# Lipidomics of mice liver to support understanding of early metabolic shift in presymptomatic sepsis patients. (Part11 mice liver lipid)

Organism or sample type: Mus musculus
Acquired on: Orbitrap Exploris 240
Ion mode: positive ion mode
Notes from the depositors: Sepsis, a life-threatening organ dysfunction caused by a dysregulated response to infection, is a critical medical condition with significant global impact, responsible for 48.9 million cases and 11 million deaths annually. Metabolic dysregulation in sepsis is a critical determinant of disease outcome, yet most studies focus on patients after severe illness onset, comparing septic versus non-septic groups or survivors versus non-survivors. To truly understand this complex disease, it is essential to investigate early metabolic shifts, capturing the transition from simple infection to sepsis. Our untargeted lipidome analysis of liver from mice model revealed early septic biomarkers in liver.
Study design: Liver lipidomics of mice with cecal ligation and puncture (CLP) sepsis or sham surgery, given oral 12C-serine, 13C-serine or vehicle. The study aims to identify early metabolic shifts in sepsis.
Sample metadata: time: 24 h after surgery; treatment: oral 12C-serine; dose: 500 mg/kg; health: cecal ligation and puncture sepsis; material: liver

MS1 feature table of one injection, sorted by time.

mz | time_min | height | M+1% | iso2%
288.922 | 6.64 | 2.7e5 | - | -
978.762 | 6.64 | 1.8e5 | 87 | -
361.366 | 6.64 | 1.7e5 | - | -
728.522 | 6.64 | 1.7e5 | - | -
371.264 | 6.65 | 8.8e5 | 46 | -
659.992 | 6.65 | 2.0e5 | - | -
344.228 | 6.65 | 1.6e5 | - | -
858.601 | 6.66 | 1.0e6 | 52 | -
766.574 | 6.66 | 4.5e5 | - | -
526.431 | 6.66 | 3.2e5 | - | -
578.478 | 6.67 | 5.6e5 | 51 | -
707.587 | 6.68 | 2.6e5 | - | -
300.145 | 6.69 | 5.4e5 | - | -
836.541 | 6.69 | 4.0e5 | - | -
962.531 | 6.71 | 7.6e5 | - | -
891.524 | 6.73 | 1.3e6 | - | -
860.037 | 6.75 | 1.2e6 | - | -
847.533 | 6.76 | 1.1e6 | - | -
227.451 | 6.80 | 1.2e6 | - | -
201.891 | 6.80 | 1.2e6 | - | -
828.602 | 6.80 | 1.1e6 | - | -
958.511 | 6.83 | 7.0e5 | - | -
990.524 | 6.84 | 1.2e6 | - | -
886.511 | 6.84 | 7.5e5 | - | -
829.504 | 6.84 | 5.4e5 | - | -
804.552 | 6.85 | 5.0e5 | - | -
792.553 | 6.86 | 6.4e5 | - | -
962.531 | 6.87 | 8.3e5 | - | -
913.528 | 6.87 | 6.6e5 | - | -
482.405 | 6.88 | 2.9e5 | - | -
728.521 | 6.88 | 2.6e5 | - | -
841.557 | 6.89 | 3.7e5 | - | -
912.521 | 6.89 | 2.7e5 | - | -
776.579 | 6.91 | 5.0e5 | - | -
361.366 | 6.91 | 1.6e5 | - | -
821.591 | 6.91 | 1.4e5 | - | -
371.240 | 6.92 | 4.8e5 | - | -
604.494 | 6.92 | 3.2e5 | - | -
625.422 | 6.92 | 2.8e5 | - | -
528.411 | 6.92 | 2.3e5 | - | -
